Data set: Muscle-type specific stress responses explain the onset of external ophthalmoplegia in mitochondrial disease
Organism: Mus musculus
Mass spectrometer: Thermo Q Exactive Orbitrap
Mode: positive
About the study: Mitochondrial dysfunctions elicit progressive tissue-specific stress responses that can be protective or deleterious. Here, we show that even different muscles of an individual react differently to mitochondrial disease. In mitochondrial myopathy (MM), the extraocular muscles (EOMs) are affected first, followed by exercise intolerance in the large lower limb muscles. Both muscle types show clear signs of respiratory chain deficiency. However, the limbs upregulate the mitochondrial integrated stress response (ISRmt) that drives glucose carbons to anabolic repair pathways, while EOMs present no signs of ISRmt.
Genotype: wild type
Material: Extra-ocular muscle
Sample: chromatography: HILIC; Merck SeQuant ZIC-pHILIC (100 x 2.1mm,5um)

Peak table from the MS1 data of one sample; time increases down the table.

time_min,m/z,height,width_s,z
8.28,443.229,8.1e4,15,-
8.30,307.044,1.6e6,54,1
8.30,268.104,7.3e5,9,-
8.30,170.060,6.6e5,14,-
8.30,192.159,4.5e5,7,-
8.30,416.185,4.2e5,14,1
8.30,166.086,3.2e5,56,-
8.30,136.062,2.7e5,21,-
8.30,177.087,2.6e5,25,-
8.30,246.206,1.5e5,15,-
8.30,158.045,1.5e5,9,-
8.30,186.149,1.2e5,21,-
8.30,342.202,1.1e5,54,-
8.30,216.196,1.0e5,15,-
8.30,95.024,9.9e4,19,-
8.30,332.096,8.5e4,21,-
8.30,248.095,8.0e4,13,-
8.32,59.060,1.1e6,6,-
8.32,155.010,4.3e5,13,-
8.32,60.058,3.7e5,9,-
8.32,193.134,1.9e5,83,-
8.34,212.105,2.0e5,48,-
8.34,194.102,9.3e4,7,-
8.34,332.185,8.5e4,29,-
8.35,127.050,3.6e5,13,-
8.35,205.119,3.0e5,15,-
8.35,275.160,2.4e5,14,-
8.35,142.065,1.4e5,16,-
8.35,172.037,1.2e5,13,-
8.37,173.092,8.2e5,15,-
8.37,315.158,4.7e5,56,1
8.37,60.058,4.3e5,7,-
8.37,631.122,1.8e5,13,1
8.37,238.074,1.2e5,11,-
8.37,309.042,1.2e5,27,-
8.37,124.059,1.1e5,34,-
8.37,212.081,8.9e4,13,-
8.37,139.052,8.9e4,7,-
8.37,274.122,8.6e4,15,-
8.37,195.138,8.0e4,32,-
8.39,153.041,4.6e5,15,-
8.39,170.081,9.2e4,27,-
8.39,180.032,8.9e4,21,-
8.41,243.053,1.3e5,20,-
8.41,262.069,1.0e5,16,-
8.41,211.133,9.8e4,29,-
8.41,136.076,8.9e4,33,-
8.43,224.113,1.4e6,16,-
8.43,212.087,2.1e5,53,-
8.43,118.083,1.9e5,8,-
8.43,423.182,1.0e5,26,-
8.43,172.170,9.2e4,33,-
8.43,165.091,9.1e4,22,-
8.45,198.043,1.0e6,25,1
8.45,250.051,1.0e6,44,1
8.45,234.077,6.3e5,48,1
8.45,86.060,4.9e5,37,-
8.45,218.114,3.5e5,15,-
8.45,188.092,1.6e5,19,-
8.45,245.161,1.6e5,16,-
8.45,374.086,1.5e5,18,-
8.45,130.061,9.7e4,14,-
8.47,292.175,2.2e5,15,-
8.47,246.095,1.5e5,16,-
8.49,112.050,1.1e6,6,-
8.49,225.116,1.2e5,15,-
8.49,246.134,8.5e4,47,-
8.49,309.227,8.3e4,19,-
8.51,220.118,4.4e5,18,1
8.51,105.074,3.7e5,26,-
8.51,236.149,1.2e5,18,-
8.53,236.164,4.7e5,22,1
8.53,60.058,4.6e5,6,-
8.53,193.097,2.5e5,15,-
8.53,178.107,1.9e5,19,-
8.53,215.128,1.2e5,18,-
8.55,86.060,4.6e5,5,-
8.55,512.174,4.5e5,14,1
8.55,168.033,3.8e5,53,-
8.55,322.186,1.3e5,12,-
8.55,229.145,9.5e4,16,-
8.55,208.133,9.3e4,21,-
8.55,247.092,9.0e4,13,-
8.59,112.050,1.9e6,13,1
8.59,72.081,8.4e5,7,-
8.59,174.149,7.8e5,21,1
8.59,338.341,2.0e5,60,-
8.59,184.170,1.6e5,25,-
8.59,176.071,1.3e5,20,-
8.59,207.098,1.1e5,27,-
8.59,509.160,9.5e4,7,-
8.59,245.090,9.1e4,19,-
8.61,148.097,1.6e6,9,1
8.61,282.049,7.0e5,19,1
8.61,455.180,5.6e5,20,1
8.61,266.075,5.5e5,18,-
8.61,188.128,2.5e5,15,-
8.61,204.134,9.8e4,19,-
8.63,129.102,4.3e5,13,-
8.63,302.146,1.4e5,16,-
8.63,74.024,1.2e5,13,-
8.65,58.065,1.2e6,8,-
8.67,61.040,6.9e5,107,-
8.67,60.058,4.5e5,14,-
8.67,118.081,2.4e5,20,-
8.67,203.184,2.3e5,49,-
8.67,476.226,1.7e5,13,-
8.67,189.087,1.2e5,18,-
8.67,186.076,9.1e4,25,-
8.67,306.264,8.3e4,42,-
8.69,265.138,4.0e5,19,-
8.69,244.129,3.9e5,23,1
8.69,189.123,8.1e4,18,-
8.71,204.087,3.1e5,23,-
8.71,139.073,2.5e5,8,-
8.71,244.079,1.2e5,21,-
8.73,203.103,3.5e5,21,-
8.73,367.143,2.7e5,11,-
8.73,358.143,1.3e5,13,-
8.73,248.124,1.2e5,12,-
8.73,118.051,9.7e4,11,-
8.74,159.113,2.8e5,14,-
8.74,56.050,2.6e5,56,-
8.74,203.139,2.4e5,14,-
8.74,116.102,2.3e5,11,-
8.74,134.081,1.9e5,19,-
8.74,147.076,1.8e5,12,-
8.74,223.116,1.1e5,11,-
8.74,118.122,9.9e4,16,-
8.74,59.065,9.6e4,16,-
8.76,82.053,1.1e6,23,-
8.76,147.047,5.4e5,14,-
8.76,118.082,4.3e5,13,-
8.76,378.133,3.3e5,14,1
8.76,329.174,2.9e5,18,-
8.76,118.092,2.3e5,14,-
8.76,70.065,1.4e5,13,-
8.76,118.073,1.0e5,15,-
8.78,99.080,1.3e6,6,-
8.78,164.074,7.1e5,14,-
8.78,118.091,5.8e5,18,-
8.78,86.060,5.4e5,40,-
8.78,212.106,2.4e5,37,-
8.78,55.055,1.4e5,7,-
8.78,118.120,1.4e5,9,-
8.78,267.059,1.3e5,14,-
8.78,118.093,1.0e5,15,-
8.78,274.105,9.3e4,20,-
8.80,59.062,5.8e5,14,-
8.80,222.097,2.1e5,33,-
8.80,84.081,1.8e5,7,-
8.80,314.138,1.0e5,11,-
8.82,273.048,5.0e5,14,-
8.82,119.083,3.1e5,14,-
8.82,356.218,2.5e5,15,-
8.82,95.060,1.4e5,39,-
8.82,96.081,1.4e5,12,-
8.82,334.186,1.3e5,18,-
8.82,284.197,9.2e4,28,-
8.84,59.069,3.2e5,7,-
8.84,162.076,2.9e5,18,-
8.84,55.055,1.6e5,8,-
8.84,256.176,1.4e5,23,-
8.84,206.154,9.7e4,19,-
8.84,119.093,8.8e4,8,-
8.84,80.049,8.3e4,29,-
8.86,352.171,3.0e5,13,-
8.86,116.100,2.5e5,7,-
8.86,235.092,2.4e5,13,-
8.86,234.133,2.4e5,75,-
8.86,118.052,1.4e5,18,-
8.86,246.090,1.2e5,19,-
8.86,212.149,9.4e4,35,-
8.88,118.083,6.0e5,8,-
8.88,116.102,4.6e5,13,-
8.88,146.118,9.4e4,13,-
8.90,116.110,1.1e6,20,-
8.90,116.103,9.9e5,9,-
8.90,105.074,3.4e5,19,-
8.90,243.109,3.3e5,21,-
8.90,154.134,3.3e5,15,-
8.90,257.074,2.6e5,14,-
8.90,180.159,9.8e4,57,-
8.90,212.081,8.7e4,6,-
8.92,152.057,6.1e5,14,-
8.92,84.081,3.2e5,13,-
8.92,219.098,2.7e5,19,-
8.92,103.050,1.6e5,14,-
8.92,116.094,1.6e5,16,-
8.92,341.174,1.3e5,14,-
8.92,338.155,1.2e5,15,-
8.92,280.150,8.4e4,9,-
8.94,140.143,1.9e6,36,1
8.94,160.133,1.5e5,20,-
8.94,354.238,1.3e5,23,-
8.94,327.194,1.0e5,15,-
8.96,124.087,2.8e5,99,-
8.96,786.163,2.6e5,13,1
8.96,344.127,2.3e5,13,-
8.96,284.135,1.3e5,12,-
8.96,216.123,9.9e4,69,-
8.96,225.196,9.4e4,27,-
8.98,354.079,5.1e5,11,-
8.98,60.058,4.5e5,5,-
8.98,483.102,1.7e5,14,-
8.98,186.043,1.4e5,34,-
8.98,430.156,1.3e5,16,-
8.98,343.162,1.2e5,14,-
8.98,254.138,1.2e5,42,-
8.98,172.169,1.1e5,5,-
8.98,81.070,9.8e4,20,-
8.98,211.119,9.7e4,22,-
8.98,56.062,8.7e4,12,-
9.00,82.053,1.2e6,111,-
9.00,60.045,1.9e5,40,-
9.00,199.097,1.5e5,19,-
9.00,276.144,1.2e5,16,-
9.02,160.097,1.8e6,6,-
9.02,263.132,8.4e5,11,1
9.02,257.153,1.2e5,23,-
9.02,335.110,8.5e4,18,-
9.04,115.050,2.8e5,18,-
9.04,282.146,2.6e5,11,-
9.04,116.120,2.0e5,12,-
9.04,218.102,1.9e5,13,-
9.04,116.096,1.5e5,11,-
9.04,181.086,8.3e4,40,-
9.04,177.112,8.1e4,15,-
9.06,133.061,7.9e5,16,-
9.06,164.067,2.3e5,36,-
9.06,176.128,2.1e5,15,-
9.06,171.090,1.9e5,11,-
9.06,117.114,1.8e5,9,-
9.06,126.103,1.3e5,9,-
9.06,293.063,1.2e5,13,-
9.06,381.180,1.2e5,12,-
9.08,171.096,1.3e6,13,-
9.08,100.084,3.0e5,19,-
9.08,215.139,2.0e5,12,-
9.08,272.134,1.4e5,12,-
9.08,237.054,1.2e5,14,-
9.08,83.056,8.2e4,51,-
9.10,117.104,5.5e5,21,-
9.10,277.089,2.4e5,12,-
9.10,97.991,2.3e5,75,-
9.10,214.082,2.1e5,11,-
9.10,130.050,1.2e5,14,-
9.10,213.054,9.0e4,20,-
9.12,588.110,2.6e5,12,1
9.12,116.141,2.4e5,13,-
9.12,290.160,1.7e5,12,-
9.12,152.071,1.5e5,27,-
9.12,288.203,9.1e4,28,-
9.13,116.074,4.1e5,7,-
9.13,117.068,2.6e5,5,-
9.15,203.139,5.3e5,13,-
9.17,254.080,2.0e5,20,-
9.19,236.070,8.8e4,21,-
9.21,116.064,4.2e5,8,-
9.21,116.057,3.3e5,9,-
9.21,118.082,2.9e5,29,-
9.21,116.036,2.5e5,12,-
9.21,400.146,2.0e5,12,-
9.21,285.083,1.9e5,12,-
9.21,131.082,1.8e5,12,-
9.21,116.061,1.5e5,15,-
9.21,119.093,9.5e4,20,-
9.21,166.144,8.7e4,9,-
9.23,104.107,1.6e5,23,-
9.23,323.039,9.8e4,13,-
9.23,171.138,8.2e4,25,-
9.25,144.138,9.6e4,22,-
9.27,231.134,1.4e6,9,1
9.27,102.091,1.3e6,8,-
9.27,198.089,1.2e6,9,-
9.27,136.022,5.9e5,81,-
9.27,157.097,5.0e5,14,-
9.27,132.077,4.0e5,21,-
9.27,212.105,2.2e5,12,-
9.27,212.087,1.9e5,11,-
9.27,153.041,1.9e5,21,-
9.27,274.201,1.8e5,25,-
9.27,192.175,1.4e5,33,-
9.27,202.107,1.3e5,30,-
9.27,208.064,1.2e5,8,-
9.27,115.070,1.1e5,20,-
9.27,107.070,1.1e5,20,-
9.27,182.165,1.0e5,21,-
9.27,219.097,1.0e5,8,-
9.27,157.086,9.8e4,18,-
9.27,164.136,8.8e4,8,-
9.27,98.096,8.7e4,21,-
9.27,177.098,8.6e4,12,-
9.27,166.046,8.5e4,6,-
9.29,189.123,1.9e6,9,1
9.29,116.066,1.7e6,9,-
9.29,267.137,1.6e6,12,1
9.29,183.043,8.4e5,14,-
9.29,194.118,7.6e5,40,-
9.29,202.082,7.3e5,12,-
9.29,171.149,6.5e5,26,-
9.29,231.170,4.8e5,13,-
9.29,60.058,3.6e5,7,-
9.29,222.113,3.6e5,99,1
9.29,214.099,3.1e5,19,-
9.29,138.066,3.0e5,69,-
9.29,116.059,2.5e5,9,-
9.29,222.149,2.4e5,13,-
9.29,309.148,2.4e5,13,-
9.29,198.185,2.3e5,20,-
9.29,209.154,2.1e5,54,-
9.29,354.202,1.9e5,14,-
9.29,212.118,1.6e5,20,-
9.29,156.102,1.6e5,12,-
9.29,168.069,1.6e5,22,-
9.29,174.112,1.1e5,7,-
9.29,241.129,9.7e4,12,-
9.29,132.066,9.3e4,26,-
9.29,192.123,8.6e4,14,-
9.29,242.158,8.1e4,14,-
9.31,117.111,1.9e6,6,-
9.31,116.076,6.1e5,11,-
9.31,116.084,3.6e5,9,-
9.31,116.062,2.8e5,8,-
9.31,413.170,1.8e5,11,-
9.31,399.162,1.6e5,11,-
9.33,75.100,3.3e5,109,-
9.33,298.106,1.4e5,9,-
9.33,116.090,1.3e5,25,-
9.33,111.092,1.3e5,18,-
9.33,103.095,1.2e5,14,-
9.33,116.052,1.1e5,16,-
9.35,166.053,8.1e5,6,-
9.35,134.081,4.3e5,19,-
9.35,117.077,2.4e5,14,-
9.35,196.170,1.4e5,19,-
9.35,334.186,9.0e4,11,-
9.35,116.170,8.1e4,15,-
9.37,322.055,6.6e5,12,1
9.37,302.117,2.6e5,12,-
9.37,135.030,1.4e5,11,-
9.37,297.144,1.3e5,9,-
9.37,206.154,1.3e5,14,-
9.37,364.117,1.0e5,11,-
9.39,102.091,1.6e6,28,-
9.39,306.081,2.5e5,9,-
9.39,247.129,1.8e5,9,-
9.39,270.148,1.7e5,19,-
9.39,371.315,1.7e5,26,-
9.39,115.123,1.4e5,32,-
9.39,299.258,9.7e4,47,-
9.41,152.057,2.0e6,13,1
9.41,182.072,3.8e5,7,-
9.41,219.134,1.1e5,19,-
9.41,188.164,1.1e5,15,-
9.43,146.081,1.9e6,13,-
9.43,59.062,2.6e5,6,-
9.43,270.120,2.6e5,12,-
9.43,212.105,2.4e5,8,-
9.43,419.315,1.7e5,29,-
9.43,220.037,1.6e5,8,-
9.43,175.096,9.5e4,18,-
9.43,145.097,8.8e4,18,-
9.43,230.114,8.7e4,13,-
9.45,282.120,1.5e6,14,-
9.45,147.044,1.0e6,13,1
9.45,186.185,5.3e5,27,-
9.45,190.144,4.9e5,12,-
9.45,393.169,3.6e5,9,-
9.45,163.071,1.5e5,7,-
9.45,150.077,1.3e5,12,-
9.45,130.050,1.3e5,15,-
9.45,306.264,1.0e5,14,-
9.45,142.123,9.3e4,26,-
9.45,99.092,8.5e4,12,-
9.47,123.044,9.4e5,12,-
9.47,119.049,5.3e5,13,-
9.47,204.009,2.7e5,7,-
9.47,230.152,2.7e5,9,-
9.47,363.155,2.5e5,8,-
9.47,183.078,2.4e5,8,-
9.47,212.084,2.3e5,20,-
9.47,188.035,1.9e5,7,-
9.47,223.108,1.9e5,7,-
9.47,257.153,1.3e5,7,-
9.47,64.016,1.3e5,11,-
9.49,240.108,4.2e5,9,-
9.49,182.073,4.2e5,10,-
9.49,144.066,3.7e5,14,-
9.49,247.165,2.2e5,9,-
9.49,74.024,2.0e5,6,-
9.49,158.092,2.0e5,6,-
9.49,147.085,1.5e5,8,-
9.50,161.092,1.6e6,12,-
9.50,149.027,6.0e5,9,-
9.50,91.054,1.9e5,12,-
9.50,95.049,9.3e4,9,-
9.52,132.102,1.1e6,59,-
9.52,199.037,9.1e5,9,-
9.52,283.123,1.8e5,13,-
